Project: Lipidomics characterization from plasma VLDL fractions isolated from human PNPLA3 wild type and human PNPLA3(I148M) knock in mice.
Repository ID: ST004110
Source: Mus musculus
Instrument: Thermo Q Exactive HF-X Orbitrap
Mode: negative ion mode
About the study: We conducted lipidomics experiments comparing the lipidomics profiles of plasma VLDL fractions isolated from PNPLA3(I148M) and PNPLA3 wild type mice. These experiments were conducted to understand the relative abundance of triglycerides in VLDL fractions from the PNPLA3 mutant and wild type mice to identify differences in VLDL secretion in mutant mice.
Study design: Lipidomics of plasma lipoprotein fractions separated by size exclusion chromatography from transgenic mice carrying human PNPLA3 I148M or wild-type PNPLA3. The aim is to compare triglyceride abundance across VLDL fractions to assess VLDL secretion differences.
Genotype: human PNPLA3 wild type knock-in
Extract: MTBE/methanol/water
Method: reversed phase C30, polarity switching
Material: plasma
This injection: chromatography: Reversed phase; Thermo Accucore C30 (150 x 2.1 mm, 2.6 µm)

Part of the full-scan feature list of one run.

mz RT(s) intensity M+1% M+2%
554.9396 326 5.4e4 - -
225.7953 326 5.3e4 - -
362.8760 328 7.0e4 - -
472.9108 328 6.0e4 - -
247.7946 329 7.3e4 - -
346.9973 330 5.9e4 - -
201.0988 330 5.4e4 - -
224.9685 331 1.1e5 - -
668.8413 331 5.4e4 - -
249.2170 332 5.8e4 - -
576.8825 332 5.6e4 - -
542.8532 332 8.0e4 - -
514.8940 332 6.8e4 - -
584.8412 332 6.4e4 - -
572.8223 332 5.4e4 - -
236.9296 333 9.1e4 - -
208.0725 333 7.2e4 - -
426.8862 334 6.9e4 - -
356.9139 334 6.1e4 - -
590.8976 335 6.7e4 - -
224.8033 335 6.1e4 - -
571.8929 335 5.7e4 - -
393.9433 335 5.1e4 - -
249.1163 336 7.3e4 - -
212.9790 336 5.8e4 - -
356.8881 336 5.4e4 - -
285.9091 337 6.6e4 - -
346.9974 338 7.7e4 - -
251.0917 339 6.1e4 - -
371.1189 339 5.0e4 - -
242.1766 340 6.7e4 - -
362.9415 340 5.5e4 - -
346.8835 341 6.3e4 - -
316.0961 341 5.7e4 - -
636.8768 341 6.0e4 - -
244.1139 341 5.8e4 - -
508.8697 341 5.1e4 - -
616.8697 342 8.3e4 - -
492.8558 342 7.4e4 - -
248.8303 342 6.6e4 - -
522.9104 342 6.3e4 - -
494.8527 342 5.1e4 - -
554.9396 343 5.9e4 - -
312.9199 343 5.1e4 - -
470.9131 344 8.3e4 - -
588.8353 344 7.8e4 - -
844.9484 344 7.7e4 - -
230.0417 344 5.1e4 - -
506.8722 346 6.0e4 - -
621.8678 346 5.0e4 - -
248.8292 349 7.8e4 - -
249.2140 349 7.0e4 - -
394.8911 349 5.7e4 - -
349.8733 349 5.5e4 - -
362.8760 351 6.0e4 - -
304.9145 352 8.0e4 - -
250.9807 352 6.1e4 - -
239.9029 352 5.5e4 - -
294.9539 353 5.8e4 - -
353.9547 353 5.1e4 - -
548.8825 355 5.3e4 - -
460.8922 356 5.9e4 - -
272.0506 357 5.9e4 - -
371.1190 357 6.2e4 - -
348.8572 357 5.6e4 - -
572.8214 357 5.4e4 - -
221.8006 358 6.0e4 - -
224.9666 359 1.1e5 - -
316.0963 359 8.8e4 - -
212.9790 359 6.9e4 - -
644.8039 359 5.9e4 - -
346.9973 359 5.8e4 - -
348.8824 360 6.4e4 - -
490.8588 361 6.5e4 - -
356.9139 361 6.0e4 - -
458.8948 362 6.2e4 - -
301.5244 362 5.1e4 - -
634.8806 363 5.8e4 - -
638.8133 364 8.7e4 - -
224.9696 365 1.0e5 - -
357.9047 365 7.1e4 - -
242.1766 365 7.9e4 - -
362.8760 365 5.4e4 - -
272.0509 369 6.7e4 - -
285.9091 369 6.5e4 - -
239.9028 369 6.4e4 - -
347.8759 370 9.1e4 - -
349.8735 370 8.6e4 - -
392.8198 370 7.3e4 - -
221.8006 370 6.7e4 - -
249.1203 370 5.4e4 - -
235.9192 371 5.3e4 - -
357.9048 372 6.8e4 - -
262.9896 373 9.3e4 - -
208.0726 373 7.9e4 - -
588.8356 373 6.1e4 - -
572.8218 373 5.3e4 - -
446.9064 378 1.3e5 - -
426.8865 379 6.8e4 - -
239.9029 379 5.5e4 - -
346.9973 381 7.0e4 - -
347.8759 381 5.1e4 - -
279.0097 382 6.0e4 - -
249.1171 383 8.0e4 - -
346.8846 383 7.4e4 - -
212.9648 383 7.1e4 - -
460.8916 385 6.2e4 - -
688.7873 387 1.1e5 - -
210.8838 388 2.1e5 - -
212.8818 388 1.4e5 - -
236.9291 388 8.0e4 - -
248.8279 389 9.7e4 - -
230.9560 389 8.0e4 - -
623.8651 389 7.1e4 - -
208.0725 389 5.7e4 - -
224.9693 390 1.2e5 - -
253.1450 390 6.4e4 - -
571.8931 390 7.3e4 - -
301.5257 390 6.7e4 - -
526.8165 390 6.5e4 - -
636.8774 391 1.1e5 - -
376.0679 391 7.3e4 - -
348.8823 391 6.9e4 - -
349.8733 391 6.6e4 - -
362.8757 391 6.3e4 - -
248.7298 393 1.2e5 - -
251.0916 393 9.3e4 - -
534.8668 393 9.2e4 - -
249.2140 393 8.8e4 - -
514.8938 393 7.7e4 - -
548.9481 393 6.2e4 - -
616.8697 394 1.2e5 - -
670.8387 394 8.0e4 - -
556.8706 395 8.6e4 - -
668.8414 396 7.3e4 - -
201.0989 396 6.5e4 - -
567.8708 396 6.2e4 - -
490.8584 396 5.0e4 - -
550.9451 397 1.5e5 - -
600.9192 397 1.0e5 - -
598.9225 397 7.5e4 - -
650.8306 397 7.2e4 - -
838.9480 397 6.8e4 - -
607.8519 397 5.8e4 - -
530.9342 397 5.7e4 - -
250.9805 397 7.4e4 - -
590.8318 397 6.9e4 - -
666.8447 397 6.8e4 - -
262.9893 397 6.3e4 - -
538.9265 398 2.0e5 - -
536.8642 398 1.7e5 - -
582.9090 398 1.6e5 - -
354.3019 398 1.4e5 - -
311.1690 398 1.1e5 - -
522.9102 398 8.1e4 - -
506.8717 398 7.8e4 - -
621.8675 399 8.1e4 - -
243.0603 399 5.8e4 - -
224.9657 400 1.5e5 - -
844.9480 400 1.1e5 - -
470.9131 400 7.6e4 - -
244.1137 400 7.1e4 - -
540.8340 400 5.7e4 - -
550.8803 401 1.7e5 - -
346.8598 401 8.2e4 - -
256.9553 401 7.5e4 - -
571.8926 401 5.5e4 - -
346.9972 402 7.4e4 - -
692.7812 402 5.4e4 - -
548.8827 403 8.8e4 - -
572.8218 403 7.4e4 - -
237.0757 403 6.9e4 - -
249.9638 404 7.0e4 - -
554.8739 405 1.8e5 - -
668.8419 405 9.3e4 - -
609.8481 405 6.3e4 - -
490.8586 405 9.6e4 - -
262.9896 405 8.3e4 - -
359.1082 405 6.5e4 - -
544.8478 405 5.7e4 - -
249.2138 406 9.0e4 - -
219.0983 406 6.3e4 - -
514.9216 408 1.1e5 - -
584.8408 408 9.6e4 - -
534.8667 408 8.0e4 - -
249.2201 408 7.3e4 - -
230.0415 409 6.2e4 - -
536.9294 410 1.7e5 - -
610.8428 410 1.4e5 - -
325.1844 410 1.2e5 - -
472.9360 410 1.2e5 - -
634.8809 410 1.2e5 - -
369.8784 410 1.1e5 - -
508.8926 410 1.1e5 - -
456.8979 410 9.9e4 - -
522.9101 410 9.2e4 - -
201.0988 410 8.0e4 - -
249.9634 410 6.8e4 - -
472.9114 410 6.2e4 - -
339.2008 410 6.1e4 - -
582.8834 410 5.7e4 - -
471.9429 410 5.1e4 - -
466.9449 411 1.0e5 - -
346.8846 411 7.1e4 - -
686.7893 412 5.9e4 - -
504.8773 412 7.3e4 - -
346.8599 412 7.3e4 - -
585.9097 412 7.2e4 - -
470.9392 413 2.1e5 - -
532.9319 413 6.1e4 - -
540.8340 413 5.6e4 - -
500.9067 414 1.1e5 - -
452.9233 414 9.5e4 - -
294.9539 414 7.3e4 - -
602.8539 415 1.2e5 - -
248.7300 416 1.3e5 - -
542.8533 416 8.7e4 - -
666.8447 417 8.4e4 - -
256.9553 417 8.3e4 - -
384.9485 417 6.4e4 - -
692.7808 417 6.1e4 - -
480.9605 418 7.7e4 - -
212.9648 418 7.5e4 - -
650.8322 418 6.4e4 - -
690.7838 419 1.1e5 - -
540.9238 419 1.1e5 - -
369.8785 419 8.8e4 - -
494.8529 419 8.7e4 - -
660.8179 419 6.9e4 - -
600.8541 419 6.2e4 - -
249.0099 420 1.8e5 - -
652.8290 420 1.8e5 - -
556.8713 420 1.3e5 - -
586.8379 420 1.2e5 - -
248.8267 420 1.1e5 - -
632.8835 420 1.0e5 - -
486.9521 420 1.0e5 - -
376.0681 420 7.2e4 - -
508.8686 420 7.2e4 - -
237.0755 420 4.9e4 - -
554.9390 420 8.3e4 - -
208.0725 420 7.3e4 - -
353.9547 420 6.1e4 - -
467.9479 420 5.7e4 - -
396.8918 421 5.4e4 - -
346.9973 422 7.0e4 - -
736.5863 423 1.0e5 - -
299.0981 424 6.5e4 - -
243.0604 424 6.0e4 - -
249.9639 425 1.0e5 - -
285.9093 425 5.9e4 - -
372.1140 426 8.3e4 - -
212.9105 426 8.0e4 - -
311.0478 426 6.3e4 - -
623.8652 427 6.1e4 - -
514.8942 428 8.1e4 - -
219.0984 429 6.3e4 - -
534.9316 430 1.2e5 - -
576.8827 430 1.0e5 - -
458.8948 430 1.1e5 - -
244.1139 430 7.1e4 - -
230.0415 430 6.0e4 - -
349.8739 430 5.2e4 - -
248.8271 431 9.1e4 - -
372.1277 431 5.2e4 - -
737.5819 432 7.0e4 - -
343.1240 432 6.2e4 - -
482.9578 433 1.7e5 - -
607.8522 433 6.9e4 - -
362.8763 433 5.9e4 - -
540.8577 434 1.6e5 - -
225.9082 434 8.8e4 - -
346.8602 434 8.4e4 - -
621.8678 434 7.9e4 - -
470.9131 434 6.0e4 - -
392.8200 434 5.7e4 - -
236.9297 435 1.1e5 - -
598.9223 435 9.2e4 - -
242.1766 435 9.0e4 - -
480.9611 435 6.6e4 - -
359.1081 435 6.5e4 - -
249.1176 436 9.3e4 - -
571.8935 436 7.2e4 - -
301.5252 436 6.1e4 - -
519.9192 437 5.5e4 - -
656.8232 438 2.2e5 - -
623.8653 438 8.7e4 - -
534.8670 438 8.3e4 - -
548.8829 438 7.8e4 - -
201.0988 438 7.6e4 - -
484.9552 439 1.7e5 - -
743.5959 439 1.2e5 52 -
587.9066 439 1.0e5 - -
828.6237 439 5.5e4 - -
212.9647 439 5.0e4 - -
624.8593 439 1.6e5 - -
552.9426 439 1.3e5 - -
362.9415 439 7.2e4 - -
612.8392 439 5.2e4 - -
735.5830 440 1.8e5 - -
814.6024 440 1.6e5 - -
245.9890 440 7.1e4 - -
568.8928 441 1.7e5 - -
640.8101 441 1.6e5 - -
762.6025 441 1.4e5 46 -
256.9554 441 7.4e4 - -
472.9116 441 5.9e4 - -
548.9485 442 7.4e4 - -
655.8296 442 5.3e4 - -
384.9487 443 6.4e4 - -
362.8763 443 5.8e4 - -
396.8914 443 5.5e4 - -
253.1445 443 5.1e4 - -
793.6303 444 1.3e5 - -
248.8300 444 1.0e5 - -
247.7945 444 8.9e4 - -
670.8388 444 8.8e4 - -
250.1605 444 8.7e4 - -
566.8931 444 6.5e4 - -
347.8760 444 5.6e4 - -
666.8451 445 8.4e4 - -
585.9093 445 7.7e4 - -
508.8928 445 7.5e4 - -
474.9082 445 5.1e4 - -
208.0725 446 7.7e4 - -
582.8837 446 6.0e4 - -
227.0279 446 5.5e4 - -
231.0484 446 5.2e4 - -
452.9234 447 9.5e4 - -
794.6332 447 7.6e4 - -
494.8529 447 7.4e4 - -
346.9973 447 5.7e4 - -
626.8550 447 6.3e4 - -
538.8611 448 2.2e5 - -
210.8838 448 1.9e5 - -
588.8355 449 1.0e5 - -
244.1140 449 6.1e4 - -
658.8203 450 1.4e5 - -
590.8978 450 1.2e5 - -
506.8724 450 8.2e4 - -
554.9391 450 7.6e4 - -
638.8130 451 1.2e5 - -
492.8562 451 1.1e5 - -
249.9638 451 7.9e4 - -
299.0981 451 6.6e4 - -
248.9377 453 2.2e5 - -
756.9452 453 5.1e4 - -
574.8186 454 8.8e4 - -
736.5864 454 8.0e4 - -
235.9192 454 6.4e4 - -
508.8930 456 8.1e4 - -
748.6224 456 6.4e4 - -
249.0096 457 1.5e5 - -
248.7299 457 1.3e5 - -
249.0145 457 7.7e4 - -
224.9654 458 1.3e5 - -
249.1162 458 9.1e4 - -
690.7840 458 7.4e4 - -
794.6337 458 7.1e4 - -
249.2197 458 6.2e4 - -
686.7908 459 6.5e4 - -
737.5824 459 5.4e4 - -
227.0279 459 5.1e4 - -
814.6021 460 1.9e5 - -
330.1119 460 5.4e4 - -
642.8074 461 1.3e5 - -
212.9106 462 1.0e5 - -
362.9416 462 5.1e4 - -
346.8846 462 6.7e4 - -
505.9038 464 5.2e4 - -
219.0984 465 8.2e4 - -
494.8531 465 6.3e4 - -
574.8188 465 5.2e4 - -
208.0725 466 8.0e4 - -
584.8410 466 5.9e4 - -
362.8764 466 5.8e4 - -
235.9192 466 5.2e4 - -
582.8837 466 5.1e4 - -
369.8786 467 1.2e5 - -
253.1450 467 7.6e4 - -
249.0096 469 1.5e5 - -
248.8275 469 1.0e5 - -
343.1242 469 7.8e4 - -
506.8727 469 5.4e4 - -
504.8773 469 5.1e4 - -
245.9890 470 8.1e4 - -
492.8562 470 6.6e4 - -
267.0679 470 6.6e4 - -
692.7808 470 5.5e4 - -
242.1765 471 9.0e4 - -
470.9127 471 4.9e4 - -
670.8381 472 7.3e4 - -
756.9460 472 5.3e4 - -
247.7946 473 7.3e4 - -
256.9554 474 7.9e4 - -
534.9317 474 7.5e4 - -
346.8598 474 7.5e4 - -
573.8918 474 6.9e4 - -
225.9081 474 5.3e4 - -
299.0980 475 6.4e4 - -
